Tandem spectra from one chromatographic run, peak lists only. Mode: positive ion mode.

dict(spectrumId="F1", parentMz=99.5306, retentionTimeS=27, ms2=[(97.008,999),(60.044,384),(56.965,165),(80.992,145),(88.023,74),(58.066,38),(64.956,30)])

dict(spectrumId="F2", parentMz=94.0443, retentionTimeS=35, ms2=[(80.034,999),(71.029,631),(58.998,193),(81.033,163),(77.008,117),(89.040,103),(72.028,82),(82.014,72),(62.024,59),(83.038,44),(69.027,39),(92.043,18),(59.999,18),(78.033,15)])

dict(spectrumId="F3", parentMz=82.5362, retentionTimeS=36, ms2=[(80.035,999),(71.029,383),(78.033,79),(72.028,68),(58.997,57),(69.027,43),(62.024,17)])

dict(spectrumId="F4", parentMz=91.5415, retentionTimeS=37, ms2=[(80.035,999),(71.029,572),(89.040,119),(81.034,101),(82.014,86),(58.998,66),(62.024,49),(72.028,43),(77.008,42),(69.027,25),(56.965,15),(90.039,13),(60.022,12)])

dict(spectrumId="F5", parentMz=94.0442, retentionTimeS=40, ms2=[(80.035,999),(89.040,697),(58.997,428),(71.029,387),(77.008,305)])

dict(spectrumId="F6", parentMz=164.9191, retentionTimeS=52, ms2=[(123.014,999),(80.948,901),(118.035,826),(97.008,383),(100.026,361),(146.030,309),(82.945,256),(125.003,218),(151.009,210),(119.036,181),(137.991,178),(111.024,177),(136.001,169),(132.004,163)])

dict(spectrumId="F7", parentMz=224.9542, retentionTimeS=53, ms2=[(164.921,999),(80.948,395),(158.977,356),(184.969,327),(142.939,220),(130.983,187),(82.945,144),(141.958,142),(96.922,127),(140.965,117),(166.958,105),(149.022,103),(208.956,98),(97.969,92)])

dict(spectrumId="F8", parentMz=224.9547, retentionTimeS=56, ms2=[(184.969,999),(158.976,707),(130.982,541),(164.920,392),(174.985,391),(140.966,259),(80.947,245),(202.981,201),(166.959,174),(145.969,139),(141.958,136),(84.960,131),(131.976,129),(162.007,127)])

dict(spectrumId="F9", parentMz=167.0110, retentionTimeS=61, ms2=[(146.030,999),(118.035,505),(123.014,480),(110.009,439),(128.019,382),(97.008,339),(84.960,145),(150.015,135),(138.992,102),(125.003,97),(137.990,95),(132.004,76),(106.948,67),(100.025,60)])

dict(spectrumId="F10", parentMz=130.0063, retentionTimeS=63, ms2=[(96.010,999),(87.004,504),(56.965,488),(113.963,302),(97.029,293),(88.023,250),(108.958,116),(123.015,93),(126.969,87),(74.975,76),(105.015,67),(74.096,59),(118.035,54),(95.013,50)])

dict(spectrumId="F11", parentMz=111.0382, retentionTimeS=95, ms2=[(56.965,999),(96.010,122),(97.029,113),(74.975,69),(108.957,49),(92.986,34),(87.004,32),(80.035,14),(67.055,12)])

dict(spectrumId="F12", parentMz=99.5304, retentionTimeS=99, ms2=[(97.008,999),(60.045,308),(56.964,152),(78.997,78),(69.034,71),(88.026,59),(58.029,49),(74.097,33)])

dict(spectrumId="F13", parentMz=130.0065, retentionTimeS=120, ms2=[(96.009,999),(97.029,579),(87.004,545),(56.965,543),(88.023,411),(113.963,297),(105.015,184),(108.959,103),(126.968,86),(79.018,73),(72.937,64),(122.964,58),(86.006,49),(106.034,45)])

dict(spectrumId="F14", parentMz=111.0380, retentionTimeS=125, ms2=[(56.965,999),(96.009,196),(88.023,157),(97.029,101),(108.958,65),(105.015,28),(92.985,21),(80.035,15),(53.042,11),(94.030,11)])

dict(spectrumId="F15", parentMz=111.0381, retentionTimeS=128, ms2=[(56.965,999),(96.010,172),(97.029,130),(88.023,68),(74.975,61),(87.004,50),(105.014,35),(108.960,24),(80.034,16),(90.947,14),(81.937,12),(95.014,12)])

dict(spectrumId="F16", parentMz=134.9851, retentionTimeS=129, ms2=[(56.965,999),(80.035,877),(89.040,381),(71.029,223),(81.034,158),(94.046,127),(116.967,86),(74.976,73),(90.039,55),(97.007,54),(110.997,46),(80.946,39),(95.045,37),(60.957,32)])

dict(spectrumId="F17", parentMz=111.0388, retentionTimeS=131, ms2=[(56.965,999),(96.010,108),(88.023,92),(87.004,85),(74.975,71),(97.008,47),(90.948,33),(68.994,22),(53.038,15)])

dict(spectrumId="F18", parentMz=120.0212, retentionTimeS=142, ms2=[(97.008,999),(120.024,352),(97.029,116),(102.013,90),(56.965,72),(88.023,70),(78.997,59),(60.986,33),(118.086,32),(84.960,29),(58.065,27),(115.018,23),(59.073,17),(106.034,13)])

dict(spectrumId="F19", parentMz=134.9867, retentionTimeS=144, ms2=[(56.965,999),(80.034,564),(89.040,243),(71.029,167),(94.045,92),(116.966,87),(74.975,76),(81.033,71),(90.039,66),(110.996,38),(118.034,34),(97.007,28),(87.041,26),(74.032,24)])

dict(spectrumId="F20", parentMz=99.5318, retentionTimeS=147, ms2=[(97.008,999),(60.044,365),(56.965,154),(80.974,148),(46.065,29),(61.092,29)])

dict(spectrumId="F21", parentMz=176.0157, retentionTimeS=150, ms2=[(97.008,999),(106.992,749),(125.003,437),(116.976,407),(78.997,267),(148.018,79),(63.002,51),(130.008,50),(72.986,41),(152.997,39),(88.981,36),(134.987,33),(176.013,28),(158.003,27)])

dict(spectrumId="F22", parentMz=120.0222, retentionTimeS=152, ms2=[(97.008,999),(120.023,287),(97.029,132),(102.013,99),(88.023,97),(78.997,65),(56.964,63),(60.044,31),(84.959,23),(118.086,19),(60.986,16),(95.020,15),(115.019,13)])

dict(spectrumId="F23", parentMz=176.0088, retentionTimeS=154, ms2=[(97.008,999),(106.992,787),(125.003,453),(116.976,418),(78.997,278),(148.019,74),(130.008,52),(63.002,51),(72.986,42),(152.998,42),(134.987,34),(88.981,32),(158.003,27),(143.013,22)])

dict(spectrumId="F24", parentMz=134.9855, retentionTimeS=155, ms2=[(56.965,999),(80.035,755),(89.040,293),(71.029,164),(94.045,109),(116.966,109),(81.033,91),(83.038,85),(74.975,77),(118.035,59),(103.050,44),(110.996,43),(72.028,38),(97.007,34)])

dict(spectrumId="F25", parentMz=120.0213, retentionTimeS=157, ms2=[(97.008,999),(120.024,264),(97.029,124),(102.012,91),(88.024,83),(78.997,66),(56.965,37),(60.987,23),(118.036,20),(115.018,19),(60.045,18),(95.020,13),(59.073,12)])

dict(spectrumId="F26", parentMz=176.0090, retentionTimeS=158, ms2=[(97.008,999),(106.992,777),(125.003,445),(116.976,405),(78.997,268),(148.018,66),(130.008,56),(63.002,55),(152.997,45),(72.986,39),(88.981,32),(134.987,29),(158.003,27),(143.013,24)])

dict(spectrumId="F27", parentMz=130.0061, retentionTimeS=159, ms2=[(96.009,999),(97.029,705),(87.004,624),(56.965,594),(113.964,432),(88.023,338),(105.015,257),(57.070,168),(77.999,110),(122.964,86),(126.969,85),(110.020,61),(99.014,59),(90.949,54)])

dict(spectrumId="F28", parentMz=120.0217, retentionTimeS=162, ms2=[(97.008,999),(120.024,272),(97.028,117),(88.023,115),(102.013,79),(78.997,65),(56.965,64),(60.986,28),(58.065,26),(118.086,22),(104.009,21),(115.016,14),(60.044,14),(95.019,13)])

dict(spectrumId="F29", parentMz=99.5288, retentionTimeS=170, ms2=[(97.007,999),(60.044,405),(56.965,148),(80.973,65),(70.065,45)])

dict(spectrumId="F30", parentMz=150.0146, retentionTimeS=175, ms2=[(97.008,999),(122.019,489),(99.003,356),(150.014,231),(96.010,208),(78.997,203),(104.009,158),(88.014,156),(87.004,148),(56.965,145),(80.993,125),(120.023,99),(125.003,97),(148.019,96)])

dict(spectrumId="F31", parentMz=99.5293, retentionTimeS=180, ms2=[(97.007,999),(60.045,280),(56.965,109),(78.997,31),(80.993,30),(70.065,27)])

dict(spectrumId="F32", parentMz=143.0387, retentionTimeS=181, ms2=[(88.023,999),(56.965,571),(97.029,380),(79.018,313),(70.013,126),(120.024,73),(61.007,41),(102.013,40),(99.003,34),(100.033,25),(84.960,25),(111.039,24),(122.019,21),(80.993,16)])

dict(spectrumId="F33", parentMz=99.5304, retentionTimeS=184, ms2=[(97.008,999),(60.045,275),(56.965,187),(80.973,79),(88.022,73),(78.997,64),(95.020,47),(71.049,36),(53.038,29)])

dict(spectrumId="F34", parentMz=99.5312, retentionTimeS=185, ms2=[(97.008,999),(60.044,392),(56.965,123),(74.060,44),(92.985,42),(78.996,36),(69.070,28)])

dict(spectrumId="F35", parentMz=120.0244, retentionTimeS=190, ms2=[(97.007,999),(120.023,310),(97.028,132),(88.023,89),(102.013,81),(56.965,69),(78.997,59),(60.987,40),(115.018,28),(118.086,22),(60.044,21),(99.003,16),(118.034,14),(95.020,11)])

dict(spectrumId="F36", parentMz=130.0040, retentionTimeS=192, ms2=[(96.009,999),(56.965,695),(87.004,670),(97.029,666),(113.964,559),(88.023,364),(105.015,297),(122.964,109),(95.011,98),(79.018,85),(90.948,74),(72.937,57),(68.993,55),(126.968,55)])

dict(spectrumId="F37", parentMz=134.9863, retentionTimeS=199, ms2=[(56.965,999),(80.034,616),(89.039,214),(71.029,148),(94.045,145),(81.033,113),(116.966,99),(83.038,93),(74.976,46),(90.039,39),(97.008,36),(108.959,29),(118.036,28),(111.025,24)])

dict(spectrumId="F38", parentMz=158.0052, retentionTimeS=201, ms2=[(56.965,999),(138.991,800),(84.960,789),(97.007,349),(58.065,293),(125.003,272),(120.981,210),(102.970,181),(130.982,176),(97.991,168),(134.013,143),(106.992,138),(116.966,102),(113.036,91)])

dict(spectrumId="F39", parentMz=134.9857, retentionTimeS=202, ms2=[(56.965,999),(80.035,630),(89.040,220),(71.029,170),(116.966,86),(81.034,68),(97.007,63),(94.046,63),(74.975,55),(90.039,41),(92.043,40),(110.996,36),(97.991,32),(98.955,30)])

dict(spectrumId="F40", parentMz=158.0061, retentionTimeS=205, ms2=[(56.965,999),(138.991,976),(84.960,845),(97.008,312),(58.065,267),(125.002,235),(120.981,194),(106.992,159),(102.970,140),(130.981,114),(113.037,105),(131.974,98),(116.966,91),(134.012,83)])

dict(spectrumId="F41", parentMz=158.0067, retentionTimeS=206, ms2=[(138.992,999),(84.960,731),(56.965,721),(97.008,360),(58.066,232),(125.002,174),(130.981,173),(102.971,163),(120.981,147),(106.992,124),(134.013,104),(116.966,97),(97.991,80),(131.975,66)])

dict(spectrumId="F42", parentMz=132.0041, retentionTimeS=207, ms2=[(56.965,999),(97.029,854),(96.010,766),(87.004,635),(88.023,578),(113.964,320),(108.958,157),(105.016,152),(90.947,138),(126.969,132),(72.937,91),(122.965,71),(79.018,70),(99.013,65)])

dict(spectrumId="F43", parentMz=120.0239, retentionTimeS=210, ms2=[(97.008,999),(120.024,327),(102.013,130),(97.028,122),(88.023,116),(56.965,81),(78.997,65),(60.986,49),(115.019,25),(59.073,18),(118.036,17),(104.009,17),(118.086,15),(95.019,12)])

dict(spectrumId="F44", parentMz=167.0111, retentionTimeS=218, ms2=[(150.014,999),(122.019,769),(84.960,730),(138.992,682),(116.966,661),(146.030,479),(132.004,462),(99.003,417),(97.008,340),(88.014,318),(139.982,312),(80.945,295),(144.962,262),(123.014,223)])

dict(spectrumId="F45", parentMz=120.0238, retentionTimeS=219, ms2=[(97.008,999),(120.023,348),(97.029,102),(88.023,88),(78.997,72),(102.013,70),(56.965,50),(115.018,24),(59.073,23),(60.986,23),(118.086,21),(104.008,16),(118.035,15),(62.929,11)])

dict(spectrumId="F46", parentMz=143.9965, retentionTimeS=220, ms2=[(88.023,999),(56.965,618),(97.029,406),(79.018,287),(70.013,95),(99.004,89),(120.024,56),(102.013,42),(61.007,36),(80.992,32),(84.960,31),(100.033,27),(122.019,26),(90.020,23)])

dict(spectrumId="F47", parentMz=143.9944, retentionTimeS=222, ms2=[(88.023,999),(56.965,655),(97.029,452),(79.018,353),(70.013,94),(99.003,89),(120.024,78),(102.013,39),(61.008,38),(84.960,36),(122.019,34),(100.033,28),(80.993,27),(60.986,25)])

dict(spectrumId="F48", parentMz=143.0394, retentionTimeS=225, ms2=[(88.023,999),(56.965,538),(97.029,357),(79.018,283),(70.013,100),(120.024,59),(102.013,40),(99.003,36),(61.008,34),(84.960,23),(122.019,23),(100.033,21),(111.039,17),(90.020,16)])

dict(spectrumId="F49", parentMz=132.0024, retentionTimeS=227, ms2=[(56.965,999),(96.010,881),(97.029,613),(87.004,596),(88.023,511),(113.964,390),(126.969,209),(105.014,175),(108.958,160),(122.964,113),(72.937,109),(90.947,98),(74.975,73),(77.999,66)])

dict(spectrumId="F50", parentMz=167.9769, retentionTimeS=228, ms2=[(150.014,999),(116.966,993),(84.960,898),(122.019,812),(138.991,680),(97.008,660),(146.029,579),(139.982,485),(132.004,456),(99.004,368),(128.020,351),(80.945,348),(144.962,334),(148.019,274)])

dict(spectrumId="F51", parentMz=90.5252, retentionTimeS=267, ms2=[(56.965,999),(55.055,362)])

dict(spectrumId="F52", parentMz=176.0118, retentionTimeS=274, ms2=[(97.008,999),(106.992,797),(125.003,420),(116.976,413),(78.997,300),(148.019,61),(130.008,55),(63.002,54),(72.986,40),(134.987,38),(152.998,37),(88.981,32),(176.014,27),(158.003,25)])

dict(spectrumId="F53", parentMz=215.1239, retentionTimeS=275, ms2=[(106.992,999),(125.003,981),(176.014,810),(158.003,711),(116.976,541),(84.960,520),(138.992,337),(97.008,256),(148.019,241),(215.126,224),(166.030,164),(150.014,137),(162.008,101),(143.013,85)])

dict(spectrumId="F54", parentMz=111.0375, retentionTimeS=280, ms2=[(56.965,999),(96.010,219),(87.004,210),(105.015,69),(88.023,68),(108.957,55),(55.055,34),(69.071,30),(65.037,26),(107.046,26),(90.946,21),(95.012,20),(81.936,20),(77.017,18)])

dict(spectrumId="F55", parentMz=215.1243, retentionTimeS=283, ms2=[(125.003,999),(106.992,946),(176.014,823),(158.003,777),(84.960,590),(116.976,521),(138.992,378),(97.008,310),(215.125,265),(148.019,211),(166.030,194),(150.014,159),(162.008,144),(130.008,123)])

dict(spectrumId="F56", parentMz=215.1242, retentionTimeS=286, ms2=[(106.992,999),(125.002,996),(158.003,877),(176.014,852),(116.976,609),(84.960,588),(138.991,332),(97.008,331),(215.126,316),(148.019,227),(166.029,188),(150.015,160),(162.007,129),(132.004,93)])

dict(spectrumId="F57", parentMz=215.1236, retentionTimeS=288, ms2=[(125.002,999),(106.992,874),(176.013,847),(158.003,693),(84.960,562),(116.976,556),(97.008,334),(215.125,321),(138.991,300),(148.018,239),(166.029,179),(150.014,143),(162.007,134),(130.008,123)])

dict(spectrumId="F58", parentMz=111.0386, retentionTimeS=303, ms2=[(56.965,999),(96.009,516),(87.004,236),(97.029,159),(88.023,106),(105.014,85),(92.985,80),(71.029,56),(90.947,53),(74.975,50),(95.011,46),(108.958,46),(69.027,28),(94.045,27)])

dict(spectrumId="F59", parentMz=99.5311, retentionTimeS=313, ms2=[(60.044,999),(56.965,570),(97.007,256),(74.976,51),(80.973,45),(45.034,34),(71.952,30),(71.050,25)])

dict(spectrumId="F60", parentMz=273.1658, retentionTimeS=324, ms2=[(273.168,999),(229.029,327),(234.952,276),(211.019,125),(252.963,114),(271.152,109),(226.966,71),(105.033,66),(216.941,61),(193.007,48),(208.956,48),(84.960,34),(210.952,32),(190.945,32)])

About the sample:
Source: Taonia atomaria
Instrument: LCMS-qTOF
Preparation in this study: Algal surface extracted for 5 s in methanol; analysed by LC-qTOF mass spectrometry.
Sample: extract: methanol, 5 s surface dip; material: algal surface extract
Dataset: Taonia atomaria EMPREINTES project
